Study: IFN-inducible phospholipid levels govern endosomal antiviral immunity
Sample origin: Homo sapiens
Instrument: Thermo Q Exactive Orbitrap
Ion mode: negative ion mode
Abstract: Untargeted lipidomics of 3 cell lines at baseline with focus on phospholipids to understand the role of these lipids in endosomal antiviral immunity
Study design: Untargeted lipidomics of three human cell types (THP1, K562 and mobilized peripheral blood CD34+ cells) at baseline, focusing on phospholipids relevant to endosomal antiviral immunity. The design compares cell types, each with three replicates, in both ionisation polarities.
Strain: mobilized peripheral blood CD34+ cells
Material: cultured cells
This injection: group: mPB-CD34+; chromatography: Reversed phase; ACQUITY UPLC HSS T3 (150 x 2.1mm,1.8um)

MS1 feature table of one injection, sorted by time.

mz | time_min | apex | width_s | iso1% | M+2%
528.311 | 7.80 | 6.6e3 | 3 | - | -
295.265 | 7.80 | 5.1e3 | 12 | - | -
792.576 | 7.80 | 4.9e3 | 10 | - | -
217.854 | 7.80 | 4.1e3 | 4 | - | -
630.380 | 7.81 | 5.9e3 | 4 | - | -
569.339 | 7.81 | 4.8e3 | 9 | - | -
255.089 | 7.81 | 3.8e3 | 8 | - | -
478.296 | 7.83 | 3.4e4 | 4 | 28 | -
443.303 | 7.83 | 2.0e4 | 6 | - | -
616.364 | 7.83 | 6.0e3 | 3 | - | -
563.338 | 7.83 | 5.0e3 | 11 | - | -
772.588 | 7.83 | 4.7e3 | 6 | - | -
158.090 | 7.83 | 4.6e3 | 11 | - | -
256.201 | 7.83 | 4.4e3 | 11 | - | -
599.383 | 7.84 | 9.9e3 | 6 | - | -
777.588 | 7.84 | 4.8e3 | 20 | - | -
341.271 | 7.84 | 3.8e3 | 6 | - | -
311.224 | 7.85 | 5.7e3 | 12 | - | -
152.035 | 7.85 | 5.1e3 | 52 | - | -
221.155 | 7.85 | 3.8e3 | 9 | - | -
255.247 | 7.86 | 7.0e3 | 28 | - | -
168.103 | 7.86 | 5.6e3 | 21 | - | -
1480.993 | 7.86 | 5.2e3 | 4 | - | -
444.307 | 7.86 | 4.9e3 | 4 | - | -
489.193 | 7.86 | 4.3e3 | 7 | - | -
214.153 | 7.86 | 4.0e3 | 11 | - | -
291.009 | 7.87 | 6.0e3 | 29 | - | -
475.176 | 7.87 | 5.5e3 | 20 | - | -
265.218 | 7.87 | 5.4e3 | 53 | - | -
210.932 | 7.87 | 5.1e3 | 7 | - | -
161.936 | 7.87 | 4.5e3 | 9 | - | -
355.160 | 7.87 | 4.2e3 | 9 | - | -
506.327 | 7.87 | 4.0e3 | 4 | - | -
409.264 | 7.88 | 1.2e4 | 3 | - | -
550.317 | 7.88 | 5.7e3 | 9 | - | -
1380.996 | 7.88 | 5.5e3 | 25 | - | -
842.632 | 7.88 | 5.0e3 | 14 | - | -
153.066 | 7.88 | 4.7e3 | 19 | - | -
160.979 | 7.88 | 4.4e3 | 5 | - | -
269.152 | 7.88 | 4.1e3 | 4 | - | -
186.122 | 7.88 | 4.0e3 | 5 | - | -
297.048 | 7.89 | 7.0e3 | 4 | - | -
195.103 | 7.89 | 5.2e3 | 7 | - | -
448.140 | 7.89 | 4.6e3 | 9 | - | -
171.885 | 7.89 | 4.1e3 | 6 | - | -
268.069 | 7.89 | 4.0e3 | 11 | - | -
394.176 | 7.90 | 6.6e3 | 6 | - | -
216.881 | 7.90 | 4.9e3 | 3 | - | -
826.562 | 7.90 | 3.8e3 | 9 | - | -
266.863 | 7.91 | 4.9e3 | 6 | - | -
728.561 | 7.91 | 4.4e3 | 8 | - | -
156.066 | 7.91 | 4.3e3 | 7 | - | -
255.136 | 7.91 | 4.2e3 | 12 | - | -
325.669 | 7.92 | 8.3e3 | 21 | - | -
561.382 | 7.92 | 7.0e3 | 5 | - | -
255.223 | 7.92 | 6.5e3 | 49 | - | -
650.371 | 7.92 | 6.0e3 | 15 | - | -
814.561 | 7.92 | 5.9e3 | 19 | - | -
162.931 | 7.92 | 3.8e3 | 5 | - | -
613.399 | 7.93 | 1.2e4 | 5 | 42 | -
476.280 | 7.93 | 6.2e3 | 3 | - | -
192.103 | 7.93 | 4.4e3 | 9 | - | -
311.224 | 7.93 | 4.3e3 | 8 | - | -
325.276 | 7.93 | 4.3e3 | 11 | - | -
160.072 | 7.93 | 4.0e3 | 12 | - | -
489.280 | 7.95 | 2.5e4 | 3 | - | -
666.402 | 7.95 | 6.5e3 | 7 | - | -
243.161 | 7.95 | 4.9e3 | 12 | - | -
191.984 | 7.95 | 3.9e3 | 5 | - | -
325.168 | 7.96 | 1.6e4 | 23 | - | -
701.536 | 7.96 | 7.2e3 | 33 | - | -
371.157 | 7.96 | 5.6e3 | 23 | - | -
237.150 | 7.96 | 4.7e3 | 13 | - | -
229.145 | 7.97 | 4.8e3 | 23 | - | -
789.588 | 7.97 | 4.4e3 | 22 | - | -
528.312 | 7.98 | 1.4e4 | 4 | - | -
747.570 | 7.98 | 6.0e3 | 19 | - | -
217.854 | 7.98 | 5.0e3 | 42 | - | -
353.202 | 7.98 | 4.9e3 | 6 | - | -
207.139 | 7.98 | 4.0e3 | 6 | - | -
158.978 | 7.99 | 4.4e3 | 8 | - | -
155.082 | 7.99 | 3.9e3 | 4 | - | -
651.343 | 8.00 | 1.8e4 | 21 | 44 | -
471.335 | 8.00 | 8.6e3 | 9 | - | -
453.291 | 8.00 | 7.6e3 | 3 | - | -
317.891 | 8.00 | 6.7e3 | 22 | - | -
519.151 | 8.00 | 5.1e3 | 5 | - | -
150.889 | 8.00 | 4.7e3 | 6 | - | -
792.577 | 8.00 | 4.4e3 | 4 | - | -
1465.972 | 8.02 | 6.5e3 | 48 | - | -
295.265 | 8.02 | 5.6e3 | 25 | - | -
457.319 | 8.03 | 2.2e4 | 5 | 26 | -
255.248 | 8.03 | 6.9e3 | 19 | - | -
224.933 | 8.03 | 3.7e3 | 5 | - | -
171.957 | 8.04 | 5.6e3 | 70 | - | -
411.096 | 8.04 | 5.2e3 | 23 | - | -
538.166 | 8.04 | 4.4e3 | 10 | - | -
198.905 | 8.04 | 4.0e3 | 6 | - | -
414.324 | 8.05 | 8.9e3 | 3 | - | -
580.342 | 8.06 | 2.0e4 | 4 | 48 | -
349.276 | 8.06 | 6.6e3 | 7 | - | -
460.332 | 8.06 | 6.1e3 | 14 | - | -
197.093 | 8.06 | 6.0e3 | 46 | - | -
268.237 | 8.06 | 5.1e3 | 6 | - | -
160.979 | 8.06 | 4.9e3 | 8 | - | -
150.055 | 8.06 | 4.6e3 | 8 | - | -
237.187 | 8.06 | 4.5e3 | 30 | - | -
191.056 | 8.06 | 3.9e3 | 6 | - | -
265.218 | 8.07 | 4.8e3 | 16 | - | -
296.261 | 8.07 | 4.2e3 | 8 | - | -
158.090 | 8.07 | 4.0e3 | 8 | - | -
232.870 | 8.07 | 4.0e3 | 6 | - | -
297.048 | 8.08 | 1.2e4 | 4 | - | -
251.202 | 8.08 | 5.9e3 | 6 | - | -
506.291 | 8.08 | 5.6e3 | 3 | - | -
369.242 | 8.08 | 5.4e3 | 20 | - | -
205.928 | 8.08 | 5.0e3 | 13 | - | -
421.301 | 8.08 | 4.4e3 | 9 | - | -
279.165 | 8.08 | 4.3e3 | 10 | - | -
818.629 | 8.08 | 4.3e3 | 7 | - | -
437.270 | 8.09 | 1.2e4 | 37 | - | -
285.208 | 8.09 | 6.3e3 | 22 | - | -
255.136 | 8.09 | 5.1e3 | 3 | - | -
325.175 | 8.09 | 4.4e3 | 5 | - | -
418.216 | 8.09 | 4.4e3 | 8 | - | -
355.160 | 8.09 | 3.9e3 | 4 | - | -
339.328 | 8.10 | 5.2e3 | 22 | - | -
257.213 | 8.10 | 4.4e3 | 5 | - | -
452.956 | 8.10 | 3.9e3 | 6 | - | -
384.178 | 8.11 | 1.7e4 | 235 | - | -
447.066 | 8.11 | 8.3e3 | 3 | - | -
408.192 | 8.11 | 6.0e3 | 19 | - | -
521.291 | 8.11 | 5.4e3 | 13 | - | -
206.851 | 8.11 | 4.4e3 | 11 | - | -
367.360 | 8.11 | 4.0e3 | 6 | - | -
341.271 | 8.12 | 2.4e4 | 4 | - | -
613.398 | 8.12 | 2.3e4 | 6 | 36 | -
481.301 | 8.12 | 7.0e3 | 3 | - | -
561.225 | 8.12 | 6.3e3 | 11 | - | -
233.868 | 8.12 | 5.3e3 | 7 | - | -
826.563 | 8.12 | 4.8e3 | 10 | - | -
353.144 | 8.13 | 1.1e4 | 6 | - | -
503.300 | 8.13 | 9.5e3 | 5 | - | -
237.951 | 8.13 | 6.8e3 | 150 | - | -
356.937 | 8.13 | 5.0e3 | 8 | - | -
750.545 | 8.13 | 4.9e3 | 4 | - | -
156.066 | 8.13 | 4.6e3 | 8 | - | -
266.152 | 8.13 | 4.4e3 | 12 | - | -
163.840 | 8.13 | 4.3e3 | 11 | - | -
327.255 | 8.15 | 1.6e4 | 6 | - | -
535.307 | 8.15 | 7.3e3 | 26 | - | -
230.140 | 8.15 | 5.6e3 | 28 | - | -
294.136 | 8.15 | 5.4e3 | 4 | - | -
335.222 | 8.15 | 5.0e3 | 4 | - | -
859.629 | 8.15 | 4.9e3 | 21 | - | -
153.066 | 8.15 | 4.2e3 | 7 | - | -
162.067 | 8.15 | 3.8e3 | 10 | - | -
508.150 | 8.16 | 6.8e3 | 79 | - | -
325.276 | 8.16 | 6.8e3 | 19 | - | -
152.035 | 8.16 | 5.3e3 | 36 | - | -
873.646 | 8.16 | 4.8e3 | 12 | - | -
211.063 | 8.16 | 4.8e3 | 14 | - | -
311.224 | 8.16 | 4.7e3 | 13 | - | -
268.069 | 8.16 | 4.7e3 | 8 | - | -
369.129 | 8.16 | 4.7e3 | 6 | - | -
238.949 | 8.16 | 4.6e3 | 8 | - | -
828.580 | 8.16 | 4.4e3 | 9 | - | -
391.255 | 8.17 | 1.2e4 | 5 | - | -
412.345 | 8.17 | 7.0e3 | 5 | - | -
156.990 | 8.17 | 5.5e3 | 29 | - | -
344.981 | 8.17 | 3.9e3 | 9 | - | -
297.163 | 8.17 | 3.8e3 | 7 | - | -
349.243 | 8.19 | 2.1e4 | 3 | - | -
224.028 | 8.19 | 8.5e3 | 3 | - | -
165.041 | 8.19 | 8.3e3 | 3 | - | -
225.026 | 8.19 | 6.9e3 | 4 | - | -
205.110 | 8.19 | 4.4e3 | 5 | - | -
207.139 | 8.19 | 4.3e3 | 10 | - | -
283.257 | 8.19 | 4.3e3 | 13 | - | -
239.060 | 8.20 | 3.3e4 | 5 | - | -
428.340 | 8.20 | 2.2e4 | 7 | - | -
414.324 | 8.20 | 1.7e4 | 6 | - | -
792.577 | 8.20 | 5.9e3 | 17 | - | -
283.139 | 8.20 | 5.7e3 | 52 | - | -
422.082 | 8.20 | 4.8e3 | 10 | - | -
309.281 | 8.20 | 4.6e3 | 13 | - | -
209.155 | 8.20 | 4.2e3 | 15 | - | -
227.129 | 8.22 | 6.2e3 | 28 | - | -
511.150 | 8.22 | 5.7e3 | 42 | - | -
358.996 | 8.22 | 5.3e3 | 6 | - | -
674.488 | 8.22 | 4.8e3 | 13 | - | -
641.430 | 8.22 | 4.6e3 | 4 | - | -
394.290 | 8.22 | 4.6e3 | 5 | - | -
150.889 | 8.22 | 4.5e3 | 6 | - | -
158.978 | 8.22 | 3.9e3 | 6 | - | -
253.145 | 8.22 | 3.8e3 | 9 | - | -
325.169 | 8.23 | 9.5e3 | 9 | - | -
405.306 | 8.23 | 6.2e3 | 18 | - | -
821.613 | 8.23 | 4.3e3 | 6 | - | -
219.978 | 8.24 | 6.2e3 | 130 | - | -
474.173 | 8.24 | 5.3e3 | 6 | - | -
460.332 | 8.24 | 4.5e3 | 9 | - | -
172.142 | 8.26 | 5.3e3 | 21 | - | -
325.313 | 8.27 | 6.5e3 | 26 | - | -
627.414 | 8.27 | 6.0e3 | 5 | - | -
180.923 | 8.27 | 5.5e3 | 41 | - | -
213.114 | 8.27 | 5.1e3 | 31 | - | -
255.246 | 8.27 | 7.0e3 | 19 | - | -
324.156 | 8.29 | 9.8e3 | 98 | - | -
153.066 | 8.29 | 5.7e3 | 26 | - | -
155.082 | 8.29 | 4.2e3 | 19 | - | -
284.992 | 8.29 | 4.0e3 | 14 | - | -
383.318 | 8.30 | 1.0e4 | 6 | - | -
483.154 | 8.30 | 8.4e3 | 102 | - | -
437.109 | 8.30 | 5.7e3 | 26 | - | -
313.240 | 8.30 | 5.7e3 | 11 | - | -
255.161 | 8.30 | 5.5e3 | 31 | - | -
754.574 | 8.30 | 5.4e3 | 13 | - | -
253.145 | 8.30 | 4.4e3 | 9 | - | -
881.243 | 8.31 | 7.7e3 | 5 | - | -
1165.992 | 8.31 | 6.6e3 | 36 | - | -
229.145 | 8.31 | 6.3e3 | 21 | - | -
296.261 | 8.31 | 5.8e3 | 8 | - | -
475.176 | 8.31 | 5.5e3 | 23 | - | -
241.120 | 8.31 | 4.2e3 | 11 | - | -
198.942 | 8.31 | 4.0e3 | 6 | - | -
158.082 | 8.31 | 3.9e3 | 4 | - | -
438.940 | 8.31 | 3.8e3 | 5 | - | -
341.271 | 8.33 | 6.2e3 | 5 | - | -
210.932 | 8.33 | 5.5e3 | 25 | - | -
229.181 | 8.33 | 4.9e3 | 31 | - | -
436.285 | 8.34 | 1.4e4 | 5 | - | -
296.224 | 8.34 | 6.2e3 | 57 | - | -
250.146 | 8.34 | 5.6e3 | 11 | - | -
195.139 | 8.34 | 5.4e3 | 13 | - | -
775.536 | 8.34 | 5.2e3 | 20 | - | -
1397.893 | 8.34 | 5.1e3 | 15 | - | -
680.417 | 8.34 | 4.7e3 | 7 | - | -
466.305 | 8.34 | 4.6e3 | 11 | - | -
236.954 | 8.34 | 4.4e3 | 13 | - | -
208.940 | 8.34 | 4.2e3 | 5 | - | -
716.526 | 8.36 | 4.7e3 | 7 | - | -
687.340 | 8.37 | 5.7e3 | 16 | - | -
215.129 | 8.37 | 5.6e3 | 40 | - | -
160.979 | 8.37 | 5.3e3 | 28 | - | -
180.878 | 8.37 | 5.3e3 | 3 | - | -
224.933 | 8.37 | 4.9e3 | 14 | - | -
214.153 | 8.37 | 4.7e3 | 7 | - | -
270.976 | 8.38 | 6.6e3 | 71 | - | -
826.563 | 8.38 | 5.2e3 | 7 | - | -
339.328 | 8.38 | 4.7e3 | 14 | - | -
315.895 | 8.38 | 4.3e3 | 7 | - | -
205.110 | 8.38 | 4.1e3 | 6 | - | -
198.904 | 8.38 | 4.1e3 | 4 | - | -
473.308 | 8.39 | 2.0e4 | 4 | 40 | -
270.861 | 8.39 | 6.5e3 | 28 | - | -
197.093 | 8.39 | 6.0e3 | 19 | - | -
168.103 | 8.39 | 4.7e3 | 17 | - | -
223.083 | 8.39 | 4.7e3 | 8 | - | -
285.208 | 8.39 | 4.6e3 | 6 | - | -
209.823 | 8.39 | 4.5e3 | 5 | - | -
165.837 | 8.39 | 4.0e3 | 7 | - | -
355.287 | 8.40 | 9.2e3 | 4 | - | -
239.068 | 8.40 | 6.6e3 | 138 | - | -
367.359 | 8.40 | 6.0e3 | 9 | - | -
789.588 | 8.40 | 5.7e3 | 23 | - | -
210.067 | 8.40 | 5.2e3 | 22 | - | -
369.129 | 8.40 | 4.7e3 | 7 | - | -
159.939 | 8.40 | 4.6e3 | 14 | - | -
193.087 | 8.40 | 4.5e3 | 7 | - | -
230.140 | 8.40 | 4.1e3 | 4 | - | -
341.144 | 8.42 | 1.0e4 | 7 | - | -
405.224 | 8.42 | 8.8e3 | 5 | - | -
288.949 | 8.42 | 6.2e3 | 116 | - | -
869.682 | 8.42 | 5.4e3 | 5 | - | -
1380.998 | 8.42 | 5.4e3 | 16 | - | -
311.151 | 8.42 | 5.3e3 | 5 | - | -
205.928 | 8.42 | 4.7e3 | 10 | - | -
1337.872 | 8.42 | 4.5e3 | 11 | - | -
209.118 | 8.43 | 5.5e3 | 7 | - | -
842.595 | 8.43 | 4.9e3 | 25 | - | -
268.069 | 8.43 | 4.6e3 | 13 | - | -
323.222 | 8.43 | 4.4e3 | 7 | - | -
341.307 | 8.44 | 5.4e3 | 3 | - | -
301.218 | 8.44 | 5.3e3 | 6 | - | -
160.072 | 8.44 | 4.4e3 | 27 | - | -
337.207 | 8.44 | 4.3e3 | 7 | - | -
150.889 | 8.44 | 4.3e3 | 4 | - | -
317.891 | 8.44 | 3.8e3 | 9 | - | -
385.173 | 8.45 | 9.6e3 | 60 | - | -
262.977 | 8.45 | 4.6e3 | 34 | - | -
227.042 | 8.45 | 4.6e3 | 7 | - | -
227.129 | 8.46 | 6.4e3 | 10 | - | -
778.570 | 8.46 | 5.6e3 | 9 | - | -
266.863 | 8.46 | 4.7e3 | 7 | - | -
762.526 | 8.46 | 4.7e3 | 6 | - | -
167.107 | 8.46 | 4.1e3 | 9 | - | -
564.347 | 8.47 | 2.9e4 | 3 | 44 | -
257.177 | 8.47 | 6.8e3 | 53 | - | -
856.648 | 8.47 | 6.7e3 | 23 | - | -
785.520 | 8.47 | 4.6e3 | 8 | - | -
432.196 | 8.49 | 6.6e3 | 48 | - | -
158.978 | 8.49 | 5.2e3 | 14 | - | -
301.240 | 8.49 | 4.8e3 | 5 | - | -
198.942 | 8.49 | 4.6e3 | 9 | - | -
655.424 | 8.50 | 1.1e4 | 3 | - | -
255.248 | 8.50 | 7.0e3 | 20 | - | -
474.173 | 8.50 | 5.7e3 | 6 | - | -
420.323 | 8.50 | 5.6e3 | 4 | - | -
209.005 | 8.50 | 5.3e3 | 45 | - | -
325.276 | 8.50 | 5.0e3 | 4 | - | -
174.829 | 8.50 | 4.8e3 | 8 | - | -
471.334 | 8.51 | 1.5e4 | 11 | - | -
206.945 | 8.51 | 1.2e4 | 210 | - | -
822.572 | 8.51 | 5.4e3 | 20 | - | -
212.850 | 8.51 | 5.2e3 | 11 | - | -
283.257 | 8.51 | 4.6e3 | 7 | - | -
695.315 | 8.52 | 3.0e4 | 4 | - | -
681.300 | 8.52 | 2.8e4 | 3 | - | -
237.187 | 8.52 | 4.1e3 | 6 | - | -
775.536 | 8.53 | 6.5e3 | 6 | - | -
171.957 | 8.53 | 4.7e3 | 11 | - | -
641.430 | 8.55 | 5.2e3 | 4 | - | -
192.103 | 8.55 | 4.8e3 | 4 | - | -
403.266 | 8.56 | 2.7e4 | 7 | 28 | -
265.218 | 8.56 | 4.7e3 | 13 | - | -
269.862 | 8.56 | 4.3e3 | 11 | - | -
391.023 | 8.58 | 4.9e3 | 6 | - | -
232.925 | 8.58 | 4.1e3 | 8 | - | -
872.604 | 8.58 | 3.9e3 | 6 | - | -
325.169 | 8.59 | 7.3e3 | 16 | - | -
196.994 | 8.59 | 6.0e3 | 92 | - | -
465.129 | 8.59 | 5.7e3 | 56 | - | -
527.292 | 8.59 | 3.9e3 | 8 | - | -
504.278 | 8.60 | 9.3e3 | 6 | - | -
183.005 | 8.60 | 8.3e3 | 103 | - | -
311.224 | 8.60 | 6.9e3 | 8 | - | -
291.009 | 8.60 | 6.6e3 | 51 | - | -
179.860 | 8.60 | 5.3e3 | 11 | - | -
209.118 | 8.60 | 5.0e3 | 24 | - | -
285.208 | 8.60 | 4.5e3 | 13 | - | -
449.329 | 8.62 | 1.4e4 | 3 | - | -
445.356 | 8.62 | 6.0e3 | 8 | - | -
651.342 | 8.62 | 5.5e3 | 11 | - | -
519.151 | 8.62 | 5.3e3 | 8 | - | -
311.136 | 8.62 | 4.9e3 | 11 | - | -
411.096 | 8.62 | 4.8e3 | 31 | - | -
279.165 | 8.62 | 4.5e3 | 4 | - | -
708.449 | 8.63 | 2.9e4 | 6 | 43 | -
692.454 | 8.63 | 8.7e3 | 6 | - | -
422.081 | 8.63 | 5.7e3 | 7 | - | -
614.146 | 8.63 | 4.8e3 | 12 | - | -
694.433 | 8.64 | 3.0e4 | 6 | 42 | -
569.372 | 8.64 | 6.4e3 | 9 | - | -
437.110 | 8.64 | 6.1e3 | 3 | - | -
339.184 | 8.65 | 1.1e4 | 31 | - | -
503.151 | 8.65 | 6.8e3 | 92 | - | -
325.169 | 8.65 | 6.7e3 | 14 | - | -
183.114 | 8.65 | 5.7e3 | 29 | - | -
792.577 | 8.65 | 5.1e3 | 6 | - | -
205.928 | 8.65 | 4.6e3 | 22 | - | -
313.240 | 8.65 | 4.5e3 | 17 | - | -
782.500 | 8.65 | 4.2e3 | 13 | - | -
161.936 | 8.66 | 4.8e3 | 5 | - | -
181.098 | 8.66 | 4.7e3 | 5 | - | -
227.042 | 8.66 | 4.6e3 | 8 | - | -
481.286 | 8.66 | 4.4e3 | 6 | - | -
229.181 | 8.66 | 4.1e3 | 11 | - | -
301.218 | 8.67 | 2.4e4 | 9 | - | -
679.374 | 8.67 | 9.0e3 | 25 | - | -
199.851 | 8.67 | 6.5e3 | 102 | - | -
461.100 | 8.67 | 6.1e3 | 8 | - | -
223.029 | 8.67 | 5.1e3 | 8 | - | -
538.167 | 8.67 | 4.8e3 | 4 | - | -
750.546 | 8.68 | 7.0e3 | 4 | - | -
370.952 | 8.68 | 5.6e3 | 12 | - | -
165.067 | 8.68 | 4.9e3 | 5 | - | -
155.874 | 8.70 | 1.0e4 | 185 | - | -
716.527 | 8.70 | 8.1e3 | 20 | - | -
168.103 | 8.70 | 4.7e3 | 14 | - | -
230.140 | 8.70 | 4.4e3 | 5 | - | -
239.130 | 8.71 | 5.9e3 | 21 | - | -
174.829 | 8.71 | 5.2e3 | 5 | - | -
353.202 | 8.71 | 5.1e3 | 23 | - | -
156.990 | 8.71 | 4.9e3 | 4 | - | -
237.150 | 8.71 | 4.0e3 | 6 | - | -
201.113 | 8.72 | 7.1e3 | 27 | - | -
198.942 | 8.72 | 6.1e3 | 15 | - | -
196.025 | 8.72 | 5.3e3 | 5 | - | -
826.563 | 8.72 | 5.1e3 | 18 | - | -
158.978 | 8.72 | 5.0e3 | 8 | - | -
391.023 | 8.72 | 5.0e3 | 5 | - | -
785.520 | 8.74 | 7.5e3 | 8 | - | -
169.098 | 8.74 | 5.2e3 | 17 | - | -
213.114 | 8.74 | 5.1e3 | 33 | - | -
243.197 | 8.74 | 4.9e3 | 22 | - | -
311.224 | 8.74 | 4.5e3 | 5 | - | -
768.557 | 8.74 | 4.5e3 | 3 | - | -
192.103 | 8.74 | 4.1e3 | 6 | - | -
314.169 | 8.75 | 6.7e3 | 79 | - | -
